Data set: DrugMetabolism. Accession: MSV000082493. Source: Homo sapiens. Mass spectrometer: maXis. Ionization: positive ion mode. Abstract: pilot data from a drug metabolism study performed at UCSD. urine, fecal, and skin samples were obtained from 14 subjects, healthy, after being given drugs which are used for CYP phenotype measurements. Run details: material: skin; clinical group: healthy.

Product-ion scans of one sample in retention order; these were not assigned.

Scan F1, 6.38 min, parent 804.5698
215.145 100
117.087 77
186.122 76
801.041 60
800.542 52
302.209 48
389.253 45
273.188 40
563.375 39
233.174 38
331.226 36
244.166 35
737.504 35
175.130 34
505.344 34
115.073 32
99.075 30
801.543 30

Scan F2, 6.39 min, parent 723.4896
663.452 100
607.390 43
664.456 42
551.328 28
685.432 22
495.266 21
608.396 16
665.461 11
686.440 9
552.333 8
117.087 7
175.130 6
496.275 5
439.202 5
383.138 4
440.213 3
233.171 3
108.080 3

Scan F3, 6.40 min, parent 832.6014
173.076 100
173.149 49
185.136 42
243.179 41
115.113 28
231.195 27
214.151 26
233.173 23
215.146 22
175.131 18
269.714 16
81.025 16
117.090 15
429.294 15
272.195 13
389.252 13
101.092 12
186.143 12

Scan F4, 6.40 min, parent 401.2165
352.680 100
399.306 76
353.181 52
163.071 46
353.679 22
377.996 19
384.325 15
399.180 15
367.995 14
278.083 13
299.160 13
316.986 11
362.933 10
391.220 10
354.171 9
389.704 9
250.991 9
264.039 9

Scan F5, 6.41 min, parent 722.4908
663.454 100
664.459 50
607.391 49
551.330 30
495.266 24
685.436 21
608.397 16
439.204 9
552.334 8
665.458 7
496.269 7
117.087 6
175.129 6
686.439 5
609.395 5
327.078 4
383.143 4
553.332 3

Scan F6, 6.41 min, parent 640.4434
640.448 100
637.503 9
638.611 8
637.552 5
325.200 4
412.378 3
319.211 3
630.432 3
117.084 3
166.119 3
243.172 3
506.349 3
275.123 3
595.194 3
638.546 3
210.056 3
327.169 3
467.320 3

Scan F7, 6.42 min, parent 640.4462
640.445 100
337.104 6
637.551 3
411.374 2
217.115 2
633.794 2
214.148 2
273.177 2
638.460 2
173.151 2
179.147 2
231.152 2
615.404 2
619.450 2
81.024 2
351.181 2
637.477 2
340.220 2

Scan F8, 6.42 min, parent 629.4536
173.151 100
185.134 60
243.175 59
81.024 53
214.153 51
117.087 32
115.108 31
231.193 23
233.169 20
176.138 19
289.243 19
371.234 18
291.213 16
429.280 16
314.202 15
330.235 15
590.228 14
204.153 13

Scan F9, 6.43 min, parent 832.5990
173.074 100
115.109 48
214.156 46
243.176 41
173.158 35
81.025 24
272.192 24
185.132 22
117.089 22
175.127 19
563.382 18
174.153 17
389.237 17
369.265 16
429.281 16
407.371 16
244.166 15
428.354 14

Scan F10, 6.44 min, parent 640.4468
640.444 100
637.966 7
637.534 5
325.196 5
173.153 4
638.457 3
117.084 2
638.533 2
388.312 2
243.179 2
272.199 2
478.194 2
629.963 2
96.048 2
273.265 2
447.292 2
284.264 2
347.276 1

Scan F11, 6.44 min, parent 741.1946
299.063 100
503.107 54
359.025 43
300.062 41
429.090 32
415.038 31
117.088 30
525.352 24
737.511 23
467.323 21
504.093 21
239.092 18
430.084 17
167.052 16
416.046 15
215.142 14
108.079 13
685.433 13

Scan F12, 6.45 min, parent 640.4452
640.443 100
337.106 4
173.149 3
637.972 3
214.156 3
637.505 2
638.543 2
638.471 2
325.196 2
637.404 2
115.111 2
272.202 2
638.604 2
637.442 2
243.175 2
297.954 2
301.212 1
81.026 1

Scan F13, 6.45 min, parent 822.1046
117.087 100
233.171 51
115.105 46
115.071 39
291.220 38
175.130 35
337.105 30
173.152 28
176.131 23
349.265 20
101.094 19
204.151 18
581.422 17
820.580 17
215.146 16
159.133 16
407.308 15
174.150 15

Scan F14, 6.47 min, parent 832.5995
173.150 100
173.077 84
117.089 75
214.153 71
115.109 54
243.176 38
272.194 36
231.196 34
429.281 30
175.125 22
215.148 20
81.025 19
301.222 19
267.166 16
503.351 16
337.102 15
400.325 14
174.078 13

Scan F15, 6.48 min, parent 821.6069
117.088 100
175.130 96
173.152 79
233.176 78
115.108 47
291.217 38
108.082 27
204.153 23
101.091 21
262.195 19
166.125 16
407.304 16
195.143 16
231.207 16
137.100 15
115.068 15
337.098 14
87.039 14

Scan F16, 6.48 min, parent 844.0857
844.091 100
841.572 8
841.636 7
842.215 5
231.197 5
842.276 4
842.117 4
87.040 4
841.893 4
366.134 4
842.074 4
214.147 4
279.191 3
446.310 3
842.489 3
243.182 3
175.132 3
450.021 3

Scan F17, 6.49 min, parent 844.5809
844.585 100
841.603 19
841.107 17
842.097 12
842.613 10
842.581 8
842.244 6
243.175 5
115.108 4
841.921 4
251.200 4
185.132 4
175.135 4
843.075 3
173.152 3
186.125 3
176.135 3
506.328 3

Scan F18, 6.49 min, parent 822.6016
175.131 100
117.087 74
233.171 68
115.109 62
291.215 56
173.152 55
108.082 27
483.353 26
101.091 25
337.107 24
115.071 24
99.078 17
166.128 15
204.157 15
292.222 14
118.093 14
195.147 13
87.038 12

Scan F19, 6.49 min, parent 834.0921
173.151 100
214.153 88
115.107 58
243.175 53
117.087 49
301.217 48
185.131 43
175.131 39
302.208 33
272.198 31
273.190 31
231.192 27
389.252 22
831.617 21
101.094 20
543.377 19
487.322 19
313.200 18

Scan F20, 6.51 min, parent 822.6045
175.133 100
117.087 95
233.172 77
173.152 73
115.107 47
157.120 38
115.073 30
108.082 28
176.131 25
262.198 25
166.126 23
291.714 20
231.189 20
291.214 18
224.166 18
244.163 17
159.135 15
101.091 15

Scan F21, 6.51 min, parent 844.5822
844.585 100
841.614 9
841.105 6
842.100 5
175.131 4
841.917 3
842.628 3
679.431 3
215.143 2
505.337 2
81.025 2
842.553 2
842.244 2
563.375 2
157.102 2
417.320 2
813.784 2
117.086 2

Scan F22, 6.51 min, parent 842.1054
842.107 100
214.151 60
244.167 46
233.172 43
840.605 41
137.109 38
117.086 35
565.351 35
371.243 34
159.135 32
325.908 30
838.612 30
795.539 28
833.672 28
621.418 25
836.581 25
447.814 25
108.077 24

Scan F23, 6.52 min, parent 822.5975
175.131 100
233.175 73
117.087 53
173.151 38
262.197 35
157.120 34
291.216 29
115.070 24
115.107 21
137.106 18
101.091 16
87.039 16
349.256 15
337.094 14
99.074 14
232.201 13
320.244 13
292.220 12

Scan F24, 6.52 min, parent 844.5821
844.582 100
841.110 8
842.094 8
841.591 6
563.386 5
842.595 5
842.268 4
505.340 3
302.211 3
841.910 3
185.132 3
231.191 2
215.146 2
117.091 2
157.117 2
487.332 2
621.412 2
301.307 2

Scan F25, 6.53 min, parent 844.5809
844.581 100
842.103 7
842.596 7
841.593 6
841.110 5
244.168 3
841.906 3
117.087 3
842.518 2
337.108 2
505.336 2
447.309 2
737.489 2
563.383 2
621.425 2
302.208 2
166.129 1
156.093 1

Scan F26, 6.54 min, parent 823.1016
117.087 100
175.131 88
233.174 68
262.194 49
108.081 42
115.071 42
291.216 37
137.103 35
173.149 34
115.109 32
320.237 32
101.092 28
166.127 25
157.121 24
195.148 24
483.353 22
159.136 20
204.155 18

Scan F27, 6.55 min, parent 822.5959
233.173 100
117.087 95
175.131 78
173.153 59
166.126 45
115.071 44
108.082 42
262.196 39
204.155 39
101.092 39
157.118 36
291.214 31
349.260 30
115.107 27
137.105 25
87.039 15
320.737 13
159.136 13

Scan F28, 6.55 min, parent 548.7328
117.089 100
99.076 59
175.130 52
337.101 52
137.102 41
108.080 29
338.111 28
173.151 24
282.275 21
87.039 19
546.402 18
504.870 17
253.104 17
176.131 16
126.077 15
163.071 14
233.179 14
296.033 14

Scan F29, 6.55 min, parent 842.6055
842.600 100
117.089 95
840.648 53
157.122 44
175.133 43
563.376 43
233.172 41
505.333 39
341.011 35
795.534 34
839.661 34
186.121 31
249.145 31
834.092 29
173.151 29
422.315 29
234.182 28
808.128 28

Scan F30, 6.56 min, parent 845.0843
845.083 100
842.107 12
842.604 9
841.912 6
843.104 5
186.123 4
841.596 4
505.338 3
841.109 3
157.101 3
157.122 2
621.411 2
195.802 2
795.556 2
282.193 2
842.248 2
99.073 1
115.072 1

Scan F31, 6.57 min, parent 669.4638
669.468 100
311.291 9
325.201 6
243.177 5
563.369 5
503.334 5
279.204 5
667.427 4
365.132 4
301.220 4
503.576 4
207.035 4
337.105 4
554.335 4
173.106 4
283.261 4
108.082 3
166.127 3

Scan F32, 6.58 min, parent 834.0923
244.167 100
117.087 90
173.152 84
175.129 75
215.146 74
186.122 69
272.193 57
302.204 56
273.191 55
115.107 48
214.154 47
157.101 45
679.463 45
505.332 45
737.504 45
563.368 44
621.414 41
830.062 41

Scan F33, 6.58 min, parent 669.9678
669.966 100
667.536 11
117.090 10
291.198 8
337.099 6
365.128 6
667.410 6
666.572 6
115.068 5
391.322 5
429.087 5
233.172 5
311.059 5
157.093 5
179.107 5
666.682 5
485.348 5
658.480 5

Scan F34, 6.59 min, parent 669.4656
669.466 100
666.989 11
667.544 6
215.150 4
243.176 4
117.087 4
667.484 4
175.132 4
185.133 3
221.156 3
272.206 3
253.848 3
227.199 2
115.072 2
231.192 2
87.039 2
302.711 2
291.220 2

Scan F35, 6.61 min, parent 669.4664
669.466 100
666.985 9
667.491 8
309.277 3
272.195 3
115.107 3
117.089 3
365.139 3
175.129 2
351.290 2
667.551 2
301.729 2
325.206 2
667.453 2
173.152 2
214.155 2
662.649 2
667.370 2

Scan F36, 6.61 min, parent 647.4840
337.105 100
117.086 16
115.108 10
338.112 9
175.133 7
173.152 6
174.154 4
233.169 3
159.139 3
292.215 3
300.148 3
204.145 2
645.444 2
166.126 2

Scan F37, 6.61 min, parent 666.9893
663.456 100
365.134 78
117.088 74
607.392 70
551.333 61
175.135 57
495.266 54
439.210 45
552.327 43
325.191 43
173.153 42
663.565 42
664.470 42
664.431 36
496.270 31
214.154 29
115.072 28
608.401 27

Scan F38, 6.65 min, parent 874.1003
874.107 100
872.599 21
217.102 11
477.367 9
608.939 8
795.543 8
872.070 8
872.134 8
118.081 8
286.851 8
252.156 7
484.351 7
531.373 7
857.192 7
651.451 7
833.790 7
389.774 6
233.180 6

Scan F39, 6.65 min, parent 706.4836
365.137 100
706.483 46
366.138 11
704.827 6
204.155 5
252.814 4
290.169 4
161.083 3
686.451 3
367.132 3
267.791 3
175.131 3
286.861 3
293.199 3
525.345 3
688.738 3
117.085 3
302.208 3

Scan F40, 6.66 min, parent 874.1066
874.103 100
872.602 45
871.620 12
217.102 11
870.605 10
871.565 9
186.124 8
871.893 8
678.453 6
871.119 6
416.046 6
721.969 6
137.103 5
309.283 5
576.505 5
613.415 5
835.480 5
871.696 5

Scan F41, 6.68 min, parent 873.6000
873.601 100
871.122 11
871.614 7
217.105 7
505.328 6
302.210 5
115.071 4
737.505 4
869.683 4
871.530 4
215.163 4
115.108 4
244.165 4
822.231 3
166.129 3
319.068 3
425.274 3
337.096 3

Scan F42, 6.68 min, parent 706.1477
365.135 100
706.144 24
366.138 17
108.083 8
175.134 7
496.321 6
496.828 4
365.291 4
166.126 3
467.320 3
522.877 3
137.103 3
321.202 3
640.903 3
505.339 3
244.166 3
291.216 3
367.170 3

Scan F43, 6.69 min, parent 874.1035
874.103 100
872.600 22
871.129 11
871.631 10
872.123 5
233.178 4
795.543 3
175.131 3
244.162 3
117.087 3
447.295 3
301.715 2
842.779 2
177.116 2
484.848 2
409.264 2
503.319 2
505.332 2

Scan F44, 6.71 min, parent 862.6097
859.079 100
117.085 89
186.122 88
244.163 77
302.208 75
175.130 65
273.189 65
215.142 61
858.587 57
447.293 54
505.330 44
115.071 44
157.096 43
859.579 42
621.420 40
233.176 39
737.502 38
185.111 37

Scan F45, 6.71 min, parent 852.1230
117.088 100
291.216 97
233.173 83
262.194 79
108.081 78
204.153 67
115.072 54
175.130 53
320.235 43
99.076 36
137.106 32
166.127 29
101.090 25
291.714 23
407.316 20
657.486 19
483.358 17
367.268 14

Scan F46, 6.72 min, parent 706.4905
365.135 100
706.482 41
366.139 17
367.139 13
409.247 6
233.172 6
703.469 6
175.130 5
99.080 5
704.839 5
117.085 5
203.089 4
245.022 4
439.301 4
291.220 4
350.218 4
627.430 4
698.824 4

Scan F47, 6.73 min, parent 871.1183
871.131 100
622.428 38
680.453 37
737.495 34
621.416 31
273.183 31
244.171 28
563.359 28
358.098 25
505.337 21
337.103 21
157.135 20
447.285 20
619.396 20
868.177 19
209.133 18
177.127 18
309.219 18

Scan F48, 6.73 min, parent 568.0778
411.362 100
108.082 67
175.130 48
117.085 48
137.104 48
233.176 25
195.154 19
166.124 17
310.318 16
215.142 16
251.125 14
412.365 14
115.071 14
565.475 13
386.200 13
115.969 12
327.337 12
337.100 12

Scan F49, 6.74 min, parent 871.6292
871.640 100
621.417 75
371.240 68
603.422 64
175.132 53
679.459 53
157.121 50
244.173 49
447.311 48
186.120 41
247.817 38
867.706 35
737.510 34
505.332 33
232.170 32
529.240 32
563.388 32
710.396 32

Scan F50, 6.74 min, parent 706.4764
365.137 100
706.482 70
366.136 23
467.816 7
117.085 7
367.144 7
467.308 6
496.333 6
115.071 5
101.088 5
248.164 5
291.210 5
173.152 5
487.345 4
632.777 4
583.893 4
349.256 4
175.118 4

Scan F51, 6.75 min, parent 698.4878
698.485 100
247.831 18
696.515 18
380.247 17
175.133 15
409.268 14
157.097 13
267.171 13
525.849 13
438.298 13
467.314 12
306.203 12
337.106 11
408.767 11
244.160 10
553.354 9
661.444 9
302.212 9

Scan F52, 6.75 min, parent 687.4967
117.086 100
175.132 86
233.176 63
137.103 59
685.439 45
115.071 42
173.152 37
87.041 35
108.082 34
99.077 33
214.156 27
215.144 22
234.176 21
349.262 20
204.153 19
186.126 19
253.192 19
447.297 19

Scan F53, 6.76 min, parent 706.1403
365.135 100
706.149 48
366.143 20
117.088 16
447.298 7
157.107 7
367.142 7
438.805 6
173.144 5
386.222 5
227.195 5
345.230 5
409.274 5
283.259 5
702.999 5
487.319 4
383.261 4
700.959 4

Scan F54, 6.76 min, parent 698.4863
698.488 100
175.131 14
244.167 12
186.123 11
505.328 11
117.088 10
273.183 10
305.871 10
525.850 9
267.178 9
87.037 8
306.203 8
81.024 8
215.147 8
438.787 7
695.726 7
438.290 7
696.014 7

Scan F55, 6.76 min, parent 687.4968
175.131 100
117.087 64
233.174 44
108.082 43
685.435 36
115.071 34
173.153 31
101.093 23
214.152 23
166.124 22
137.105 21
195.145 19
234.170 18
157.123 17
243.178 16
272.201 14
87.041 14
99.076 13

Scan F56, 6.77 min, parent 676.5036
365.136 100
337.103 50
366.138 15
117.087 8
173.152 8
338.105 6
115.107 6
115.069 3
101.094 2
307.264 2
308.850 2

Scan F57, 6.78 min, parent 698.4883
698.489 100
438.287 9
696.510 9
228.818 7
696.013 7
409.271 7
247.831 6
186.124 6
267.177 5
115.109 5
438.785 5
468.308 5
244.171 5
302.206 5
305.869 5
306.203 5
437.280 5
325.223 5

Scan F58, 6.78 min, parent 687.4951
117.088 100
233.176 98
175.132 90
173.152 66
115.108 49
108.081 44
137.104 42
685.432 37
272.199 37
185.131 32
214.152 27
166.124 26
87.038 22
195.147 22
81.024 21
99.078 20
115.073 19
293.204 17

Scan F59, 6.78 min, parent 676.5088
365.137 100
337.106 43
366.139 18
115.108 7
117.085 6
175.130 6
173.151 5
233.174 5
232.188 3
101.093 3
349.256 2
174.151 2
338.087 2

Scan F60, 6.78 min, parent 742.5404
117.086 100
175.133 75
233.170 36
108.081 29
137.106 25
166.126 23
739.617 22
157.118 22
99.074 19
195.147 19
465.338 16
115.072 16
740.569 15
204.158 14
291.211 12
422.911 12
101.092 11
173.114 11

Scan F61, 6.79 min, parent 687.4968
117.087 100
175.132 75
233.173 74
108.083 71
115.107 62
101.090 53
99.077 43
243.177 40
137.105 38
166.125 37
115.071 37
173.150 30
301.218 27
87.039 26
215.151 23
118.091 23
685.437 21
214.153 20

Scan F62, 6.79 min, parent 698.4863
698.486 100
438.289 10
380.245 9
696.009 9
696.516 8
273.183 6
409.267 6
525.872 5
496.328 5
563.395 4
286.857 4
214.150 4
696.621 4
81.026 4
99.078 4
272.703 4
342.215 4
117.087 4

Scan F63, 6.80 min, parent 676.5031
365.137 100
337.106 61
117.087 17
366.145 15
175.129 10
338.108 6
115.109 6
173.151 5
233.173 4
349.254 3
186.120 2
337.152 2
77.051 2
176.134 2

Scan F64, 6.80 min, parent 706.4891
365.136 100
706.482 80
366.143 20
117.087 17
175.129 13
173.152 9
227.195 9
367.140 9
402.937 9
438.297 8
157.115 7
555.373 7
409.265 7
496.821 6
496.336 6
233.172 6
363.416 6
360.253 5

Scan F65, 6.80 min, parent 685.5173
117.088 100
175.130 68
214.153 55
137.104 54
108.083 45
233.172 40
101.091 39
115.106 29
87.040 23
204.151 23
301.229 22
99.074 21
115.070 20
309.230 16
349.263 16
215.144 14
243.179 14
273.181 14

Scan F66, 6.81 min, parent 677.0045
365.137 100
337.105 41
366.139 21
117.086 7
115.107 7
173.153 7
175.133 5
338.114 5
176.134 4
367.141 4
233.176 2

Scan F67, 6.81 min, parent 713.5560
713.562 100
108.081 29
621.429 16
710.457 14
244.169 13
157.104 13
186.125 12
711.464 11
399.160 11
711.536 10
563.372 10
117.087 10
337.106 10
710.114 9
209.009 8
350.211 8
365.141 8
710.592 8

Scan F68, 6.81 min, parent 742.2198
175.132 100
117.086 92
233.173 45
87.041 36
157.119 30
175.111 29
195.146 28
115.070 28
101.092 27
108.083 25
166.125 25
137.103 24
367.270 15
407.300 15
483.365 14
740.613 14
116.075 14
425.310 14

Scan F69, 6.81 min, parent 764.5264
764.528 100
175.130 22
233.175 21
762.544 20
762.873 11
117.087 9
213.118 9
680.472 8
525.346 8
670.456 8
467.302 7
748.525 7
447.295 6
438.791 6
707.143 6
162.995 6
155.078 6
204.157 6

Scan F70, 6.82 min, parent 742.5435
117.088 100
233.173 83
175.132 83
115.072 46
166.125 38
137.105 21
195.145 21
291.214 18
157.124 15
99.078 15
108.079 14
234.177 14
101.092 13
739.608 13
433.315 12
159.136 12
425.311 12
292.217 11

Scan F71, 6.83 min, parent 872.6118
872.616 100
175.134 13
233.178 12
870.648 12
554.378 10
870.524 9
737.509 9
214.146 8
302.206 8
463.226 8
762.072 8
855.415 8
447.279 8
483.791 7
87.046 7
688.857 7
697.990 7
826.569 7

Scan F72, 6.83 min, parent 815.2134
355.070 100
299.052 32
301.067 28
356.070 27
175.131 24
221.086 21
429.087 21
239.094 20
357.066 19
157.118 17
579.125 17
240.094 16
813.636 15
300.061 14
409.266 14
612.920 14
295.100 14
337.105 13

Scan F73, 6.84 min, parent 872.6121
872.609 100
870.142 15
870.634 12
186.118 11
214.163 10
795.530 10
814.685 8
830.825 8
221.077 7
239.095 7
496.827 7
482.941 7
524.698 7
233.175 6
829.062 6
100.074 6
125.092 6
869.721 6

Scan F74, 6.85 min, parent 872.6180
872.609 100
157.126 10
870.153 9
467.825 9
847.447 7
869.711 7
233.178 6
214.152 6
583.371 6
186.123 6
297.064 6
869.667 6
206.133 5
582.383 5
653.509 5
789.896 5
822.223 5
862.402 5
